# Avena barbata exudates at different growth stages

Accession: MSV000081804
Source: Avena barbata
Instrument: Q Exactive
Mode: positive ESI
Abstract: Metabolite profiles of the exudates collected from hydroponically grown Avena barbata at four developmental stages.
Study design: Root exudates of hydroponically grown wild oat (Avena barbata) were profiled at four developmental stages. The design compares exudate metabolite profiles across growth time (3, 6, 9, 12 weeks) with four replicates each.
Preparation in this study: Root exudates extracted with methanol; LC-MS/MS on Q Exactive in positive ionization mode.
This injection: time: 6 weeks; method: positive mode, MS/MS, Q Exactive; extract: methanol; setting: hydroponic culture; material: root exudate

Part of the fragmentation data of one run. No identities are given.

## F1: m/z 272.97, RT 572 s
strong (>30%): 272.9705
medium (5-30%): 92.8684 107.9058 116.0716 212.8700 255.1359

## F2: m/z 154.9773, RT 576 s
strong (>30%): 131.9620 149.9726
medium (5-30%): 69.9620 95.0613 154.9781
weak (<5%): 71.9412 109.1018 110.9882 113.9516 150.9763

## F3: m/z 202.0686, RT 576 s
strong (>30%): 143.0321 202.0694
medium (5-30%): 114.0557 118.9682 159.9704 177.9812 178.9837 179.9789
weak (<5%): 58.0663 59.0179 70.0661 101.0603 102.0920 129.0553 130.0503 133.9913 159.0773 185.1652

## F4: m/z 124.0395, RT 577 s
strong (>30%): 119.0196 124.0400
medium (5-30%): 101.0091
weak (<5%): 80.0505 81.0457 96.0452 111.0213 120.0203

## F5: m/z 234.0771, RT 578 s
strong (>30%): 144.9936 234.0780
medium (5-30%): 112.0741 217.1079
weak (<5%): 57.0710 88.0225 155.0708 173.0816 179.1071 206.1026 210.8996

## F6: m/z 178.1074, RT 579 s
strong (>30%): 132.1026 178.1081
medium (5-30%): 74.0611 88.0225 114.0919 149.0239
weak (<5%): 88.0766 89.0249 118.0870 133.1059 150.0272 160.0975 161.0127

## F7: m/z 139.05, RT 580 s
strong (>30%): 98.9762 116.9867 134.9971 139.0508
medium (5-30%): 56.9660 121.0404
weak (<5%): 71.9529 74.0974 93.0456 95.0613 113.0467

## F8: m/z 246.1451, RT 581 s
strong (>30%): 72.0819 147.0770 246.1458
medium (5-30%): 104.9931 129.0552 130.0506 211.1339 229.1194 229.1442
weak (<5%): 55.0553 83.0865 84.0452 86.0974 111.0449 117.1032 148.0807 211.1095 228.1356

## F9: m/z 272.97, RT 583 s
strong (>30%): 272.9709
medium (5-30%): 93.0556 112.0299 124.0402 245.0767
weak (<5%): 59.0124 79.0614 106.0512

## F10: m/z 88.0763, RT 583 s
strong (>30%): 72.0818 88.0766
medium (5-30%): 70.0662 72.0455

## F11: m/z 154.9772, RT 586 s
strong (>30%): 131.9620 149.9726
medium (5-30%): 69.9621 95.0612 154.9781
weak (<5%): 58.0662 59.0740 71.9413 110.9883 113.9517 150.9757

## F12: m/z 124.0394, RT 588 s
strong (>30%): 119.0197 124.0400
medium (5-30%): 101.0092 111.0213 120.0201
weak (<5%): 80.0503 95.0500 96.0451

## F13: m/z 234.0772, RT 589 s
strong (>30%): 144.9936 234.0780
medium (5-30%): 112.0740 217.1084
weak (<5%): 86.0610 87.0451 88.0227 118.0868 145.9962 152.0717 163.0047 168.0667 173.0817 179.1084 180.0665 198.0758 206.1034 216.0885

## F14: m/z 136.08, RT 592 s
strong (>30%): 91.0551 119.0499 136.0763
weak (<5%): 58.9327 59.0500 61.0310 72.0820 73.0655 81.0707 92.0586 109.0649 118.0659 120.0534

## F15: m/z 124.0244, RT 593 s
strong (>30%): 119.0197
medium (5-30%): 95.0500 101.0092 111.0214 120.0204
weak (<5%): 53.0397 96.0534

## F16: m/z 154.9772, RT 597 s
strong (>30%): 131.9619 149.9725
medium (5-30%): 69.9620 95.0613 154.9780
weak (<5%): 110.9880 113.9516 150.9760

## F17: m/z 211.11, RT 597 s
strong (>30%): 166.0845 211.1061
medium (5-30%): 152.0479
weak (<5%): 52.8993 58.0665 90.0922 108.0581 123.0114 149.0602 150.0893 154.0449 167.0874 168.0694 194.0430

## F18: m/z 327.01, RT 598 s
strong (>30%): 98.9850 174.9928
medium (5-30%): 156.0776 251.0013
weak (<5%): 327.0103

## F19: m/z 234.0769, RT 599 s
strong (>30%): 144.9935 234.0775
medium (5-30%): 86.0609 112.0740 217.1077
weak (<5%): 87.0449 88.0224 101.0603 120.0656 140.0714 152.0709 163.0044 168.0660 173.0815 179.1074 198.0765

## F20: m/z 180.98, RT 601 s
strong (>30%): 98.9761 116.9866 134.9970 136.0762 165.0552
medium (5-30%): 119.0497 123.0446 140.0023 147.0446 153.0076 158.0129
weak (<5%): 91.0553 99.9795

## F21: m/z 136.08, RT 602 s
strong (>30%): 91.0551 119.0498 136.0762
weak (<5%): 58.9548 59.0503 73.0656 81.0707 92.0584 109.0659 118.0659 120.0533

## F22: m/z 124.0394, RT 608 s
strong (>30%): 119.0196 124.0399
medium (5-30%): 101.0091 111.0215
weak (<5%): 80.0506 95.0501 96.0451 102.0102 120.0203

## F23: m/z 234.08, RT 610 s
strong (>30%): 144.9935 234.0778
medium (5-30%): 112.0740 217.1080
weak (<5%): 72.0818 88.0225 101.0604 101.9510 133.0615 134.0651 155.0702 173.0819 217.0858

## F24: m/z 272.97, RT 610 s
strong (>30%): 272.9710
medium (5-30%): 242.1145 255.0977
weak (<5%): 58.9968 58.9996 116.0710 124.0398

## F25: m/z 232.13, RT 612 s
strong (>30%): 72.0818 133.0613
medium (5-30%): 215.1034 232.1289
weak (<5%): 55.0554 73.0851 87.0561 128.8821 129.1025 134.0648 136.0980 143.0318 171.1029 174.1280

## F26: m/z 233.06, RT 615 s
strong (>30%): 233.0639
medium (5-30%): 72.0818 133.0613 144.9935
weak (<5%): 73.0851 112.0741 134.0647 215.1039 217.1083

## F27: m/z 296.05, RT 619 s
strong (>30%): 184.0197 240.0824 250.9885 269.0355
medium (5-30%): 88.0766 223.9776 241.9889
weak (<5%): 85.0294 87.0451 145.0498 163.8702 263.0952 268.0089

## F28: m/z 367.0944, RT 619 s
strong (>30%): 59.0615
medium (5-30%): 60.0567 309.0421
weak (<5%): 72.0819 80.9488 91.0552 118.0870 180.0869 247.1299

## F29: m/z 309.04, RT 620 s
strong (>30%): 59.0615
medium (5-30%): 60.0568 80.9488 146.0818 263.0291
weak (<5%): 104.9384 113.0607 117.0916 129.0552 137.0375 234.2436 248.1807 262.0329 262.1289 272.1147 290.1236

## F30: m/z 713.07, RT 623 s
strong (>30%): 177.0442 179.0413 283.0508 285.0479 287.0451 338.0512 340.0482
medium (5-30%): 181.0386 230.0487 232.0445 289.0426 336.0528 342.0468 391.0535 393.0509
weak (<5%): 71.0381 72.0998 88.0648 234.0421 338.0101 446.0532

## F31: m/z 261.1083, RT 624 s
strong (>30%): 243.0986 261.1095
medium (5-30%): 213.0874 225.0878 244.1027
weak (<5%): 130.0508 149.0237 171.0124 179.0816 195.0779

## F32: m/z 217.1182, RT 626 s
strong (>30%): 70.0662 217.1220
medium (5-30%): 106.0507 111.0449 155.0709 173.0816
weak (<5%): 71.0693 83.0500 84.0453 85.0657 89.0606 116.0716 129.0553 130.0330 134.8875 199.0722 199.1109 201.1138

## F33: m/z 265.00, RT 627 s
strong (>30%): 223.9776 241.9884 256.0041
weak (<5%): 196.9668 237.9939

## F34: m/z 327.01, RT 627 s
strong (>30%): 98.9850 174.9929
medium (5-30%): 251.0007
weak (<5%): 116.9952 327.0092

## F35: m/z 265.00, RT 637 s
strong (>30%): 223.9777 241.9883 256.0041
weak (<5%): 80.9486 104.9930 237.9938 247.7422 261.0325

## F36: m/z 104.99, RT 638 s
strong (>30%): 58.0662 60.0819 70.0662 86.0610 87.0450 88.0766

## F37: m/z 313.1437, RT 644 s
strong (>30%): 91.0552 149.0240
medium (5-30%): 272.9707 289.9517
weak (<5%): 57.0709 89.0607 92.0586 98.9765 135.0660 150.0275 205.0862 307.9617

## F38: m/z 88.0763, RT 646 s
strong (>30%): 88.0767
medium (5-30%): 70.0662 72.0455 72.0819
weak (<5%): 71.0501

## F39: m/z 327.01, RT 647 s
strong (>30%): 98.9850 174.9929
medium (5-30%): 251.0011
weak (<5%): 116.9954 264.1095 327.0086

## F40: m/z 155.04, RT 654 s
strong (>30%): 131.9620 149.9725
medium (5-30%): 69.9621 95.0613 112.0377 155.0433
weak (<5%): 58.0663 59.0742 109.1018 113.9516 132.9653 138.0170 150.9762

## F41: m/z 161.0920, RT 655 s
strong (>30%): 90.0558 161.0928
medium (5-30%): 72.0819 115.0875 143.0824
weak (<5%): 72.0455 86.0606 87.0451 88.0767 116.1307 133.0983 144.0661 151.1979

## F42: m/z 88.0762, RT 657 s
strong (>30%): 88.0766
medium (5-30%): 70.0662 72.0454 72.0818
weak (<5%): 68.0505

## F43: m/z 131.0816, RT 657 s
strong (>30%): 86.0610 87.0450 90.0559 113.0717 131.0821
medium (5-30%): 60.0455 68.0506 70.0662 71.0502 72.0818 74.0974 86.0974 88.0766
weak (<5%): 53.0034 57.0710 69.0344 72.0454 87.0924 89.9072 96.0453 114.0559 114.0753 114.0924 123.8388

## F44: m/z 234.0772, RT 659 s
strong (>30%): 144.9936 234.0778
medium (5-30%): 112.0740 174.0765 217.1076
weak (<5%): 88.0227 159.1164 163.0038 173.0815 175.0807 179.1066 194.0285

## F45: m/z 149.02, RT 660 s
strong (>30%): 74.0070 120.0121
medium (5-30%): 89.0356 102.0017 105.0342 121.0292 122.0078 131.0458
weak (<5%): 57.0348 65.0396 76.0027 85.0655 87.0450 93.0344 102.0922 130.0868

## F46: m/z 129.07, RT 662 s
strong (>30%): 83.0613 129.0664
medium (5-30%): 87.0674
weak (<5%): 69.0710 70.0410 70.0660 71.0501 84.0646 88.0765 111.0561

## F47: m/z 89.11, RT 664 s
strong (>30%): 72.0818
medium (5-30%): 70.0662 72.0454

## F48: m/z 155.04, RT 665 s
strong (>30%): 131.9620 149.9725
medium (5-30%): 69.9620 95.0613 112.0376 155.0432
weak (<5%): 58.0663 59.0741 67.0554 109.1019 110.0719 113.9515 132.9660 137.0714 138.0161 150.9754

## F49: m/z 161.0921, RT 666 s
strong (>30%): 90.0559 161.0926
medium (5-30%): 72.0819 115.0874 143.0819
weak (<5%): 76.0422

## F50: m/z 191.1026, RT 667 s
strong (>30%): 120.0662
medium (5-30%): 74.0611 102.0557 130.0504 159.0770 173.0926 191.1034
weak (<5%): 58.0662 59.0504 70.0660 100.0765 113.0718 121.0697 132.0659 145.0978 149.0238 160.0803

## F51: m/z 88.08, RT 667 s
strong (>30%): 72.0818 88.0766
medium (5-30%): 70.0662 72.0454
